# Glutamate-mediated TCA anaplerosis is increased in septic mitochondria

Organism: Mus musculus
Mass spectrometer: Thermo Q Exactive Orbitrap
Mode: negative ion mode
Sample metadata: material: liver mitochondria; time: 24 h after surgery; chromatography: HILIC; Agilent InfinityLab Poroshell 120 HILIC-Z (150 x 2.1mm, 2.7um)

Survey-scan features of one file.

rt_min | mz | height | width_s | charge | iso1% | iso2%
29.09 | 238.146 | 5.5e5 | 7 | 1 | 17 | -
29.09 | 302.234 | 4.2e5 | 6 | 1 | 19 | -
29.09 | 441.371 | 3.8e5 | 6 | 1 | 28 | -
29.10 | 255.198 | 4.4e5 | 10 | 1 | 21 | -
29.11 | 287.224 | 2.8e5 | 8 | 1 | 24 | -
29.13 | 358.239 | 2.2e6 | 6 | 1 | 23 | 3
29.13 | 252.198 | 2.9e5 | 13 | - | - | -
29.13 | 419.233 | 2.2e5 | 6 | - | - | -
29.14 | 383.256 | 1.7e6 | 6 | 1 | 19 | -
29.14 | 359.085 | 2.4e5 | 7 | - | - | -
29.15 | 222.151 | 1.1e6 | 7 | 1 | 14 | -
29.16 | 351.266 | 5.4e6 | 7 | 1 | 20 | 2
29.16 | 128.108 | 1.6e6 | 7 | 1 | 7 | -
29.16 | 315.255 | 8.6e5 | 7 | 1 | 22 | -
29.17 | 361.250 | 3.1e5 | 5 | 1 | 26 | -
29.18 | 210.150 | 3.6e6 | 17 | - | - | -
29.18 | 229.182 | 2.5e5 | 10 | - | - | -
29.18 | 387.243 | 2.4e5 | 6 | - | - | -
29.18 | 264.198 | 2.1e5 | 10 | - | - | -
29.18 | 497.169 | 2.1e5 | 21 | - | - | -
29.19 | 355.309 | 2.7e5 | 6 | - | - | -
29.20 | 361.239 | 8.7e5 | 8 | 1 | 25 | -
29.20 | 269.213 | 3.0e5 | 12 | 1 | 19 | -
29.20 | 415.330 | 2.2e5 | 6 | - | - | -
29.23 | 354.175 | 1.9e6 | 5 | 1 | 19 | 4
29.23 | 423.324 | 6.9e5 | 7 | 1 | 22 | -
29.24 | 326.234 | 7.1e5 | 7 | 1 | 19 | -
29.24 | 266.213 | 5.7e5 | 8 | 1 | 19 | -
29.25 | 241.182 | 5.8e5 | 5 | 1 | 15 | -
29.26 | 233.155 | 2.8e6 | 2 | - | - | -
29.26 | 251.166 | 3.5e5 | 7 | 1 | 17 | -
29.26 | 365.282 | 2.8e5 | 14 | 1 | 26 | -
29.27 | 354.266 | 3.4e5 | 6 | 1 | 27 | -
29.29 | 210.150 | 3.3e6 | 9 | - | - | -
29.30 | 371.329 | 1.7e6 | 6 | 1 | 21 | -
29.30 | 129.092 | 2.8e5 | 5 | - | - | -
29.31 | 369.277 | 6.8e5 | 6 | 1 | 21 | -
29.32 | 399.324 | 4.3e5 | 17 | 1 | 27 | -
29.32 | 309.255 | 2.1e5 | 5 | - | - | -
29.33 | 288.219 | 8.1e5 | 5 | 1 | 16 | -
29.33 | 243.191 | 5.9e5 | 6 | 1 | 14 | -
29.33 | 337.287 | 3.7e5 | 9 | 1 | 27 | -
29.34 | 265.155 | 7.2e5 | 5 | - | - | -
29.35 | 393.286 | 2.2e5 | 29 | - | - | -
29.36 | 96.960 | 2.7e6 | 2 | - | - | -
29.36 | 96.960 | 8.0e5 | 3 | - | - | -
29.36 | 429.155 | 2.4e5 | 5 | - | - | -
29.37 | 347.152 | 2.6e6 | 5 | 1 | 14 | 6
29.37 | 732.512 | 3.9e5 | 3 | 1 | 34 | -
29.37 | 529.354 | 3.2e5 | 5 | - | - | -
29.37 | 716.517 | 2.8e5 | 3 | 1 | 34 | -
29.37 | 660.455 | 2.6e5 | 3 | - | - | -
29.37 | 350.126 | 2.5e5 | 5 | - | - | -
29.37 | 79.956 | 2.5e5 | 5 | - | - | -
29.37 | 553.286 | 2.1e5 | 3 | - | - | -
29.38 | 79.957 | 6.6e5 | 5 | - | - | -
29.38 | 319.157 | 2.9e5 | 5 | - | - | -
29.38 | 293.213 | 2.7e5 | 12 | - | - | -
29.39 | 597.424 | 2.9e5 | 5 | - | - | -
29.40 | 302.234 | 2.4e6 | 5 | 1 | 14 | -
29.40 | 375.266 | 3.2e5 | 5 | 1 | 24 | -
29.43 | 185.155 | 7.6e5 | 9 | 1 | 14 | -
29.43 | 356.191 | 3.2e5 | 5 | - | - | -
29.44 | 214.182 | 1.9e6 | 176 | - | - | -
29.44 | 291.161 | 2.1e5 | 6 | - | - | -
29.45 | 415.319 | 2.3e5 | 8 | - | - | -
29.46 | 309.154 | 8.4e5 | 19 | 1 | 20 | -
29.47 | 299.235 | 3.4e5 | 9 | 1 | 18 | -
29.48 | 142.124 | 9.4e5 | 9 | 1 | 8 | -
29.48 | 415.355 | 5.7e5 | 9 | 1 | 24 | -
29.48 | 222.159 | 2.4e5 | 10 | - | - | -
29.48 | 295.229 | 2.2e5 | 5 | - | - | -
29.50 | 346.261 | 9.3e5 | 7 | 1 | 21 | -
29.50 | 479.387 | 3.5e5 | 8 | 1 | 28 | -
29.51 | 269.213 | 2.5e6 | 9 | 1 | 16 | -
29.51 | 257.240 | 2.2e5 | 3 | - | - | -
29.52 | 429.371 | 3.8e5 | 7 | 1 | 25 | -
29.54 | 379.157 | 7.8e5 | 9 | 1 | 18 | -
29.54 | 372.255 | 3.7e5 | 8 | 1 | 28 | -
29.54 | 183.012 | 3.4e5 | 9 | - | - | -
29.55 | 212.166 | 7.2e5 | 12 | 1 | 14 | -
29.56 | 315.255 | 1.7e6 | 6 | 1 | 18 | -
29.56 | 247.171 | 5.7e5 | 8 | 1 | 19 | -
29.57 | 355.309 | 5.2e6 | 6 | 1 | 20 | -
29.57 | 418.305 | 1.1e6 | 5 | 1 | 22 | -
29.57 | 256.240 | 1.1e6 | 6 | 1 | 15 | -
29.57 | 393.282 | 7.4e5 | 5 | 1 | 20 | -
29.57 | 653.469 | 5.4e5 | 6 | 1 | 42 | -
29.57 | 313.239 | 5.3e5 | 7 | 1 | 23 | -
29.57 | 515.419 | 5.1e5 | 6 | 1 | 35 | -
29.57 | 392.288 | 3.8e5 | 5 | - | - | -
29.57 | 108.996 | 2.6e5 | 10 | - | - | -
29.57 | 344.245 | 2.6e5 | 14 | - | - | -
29.57 | 371.293 | 2.4e5 | 20 | - | - | -
29.57 | 459.356 | 2.4e5 | 6 | - | - | -
29.57 | 401.315 | 2.3e5 | 6 | - | - | -
29.58 | 302.234 | 6.6e5 | 5 | - | - | -
29.58 | 297.163 | 3.8e5 | 6 | - | - | -
29.58 | 197.155 | 1.9e6 | 7 | 1 | 13 | -
29.59 | 311.224 | 3.6e5 | 7 | 1 | 19 | -
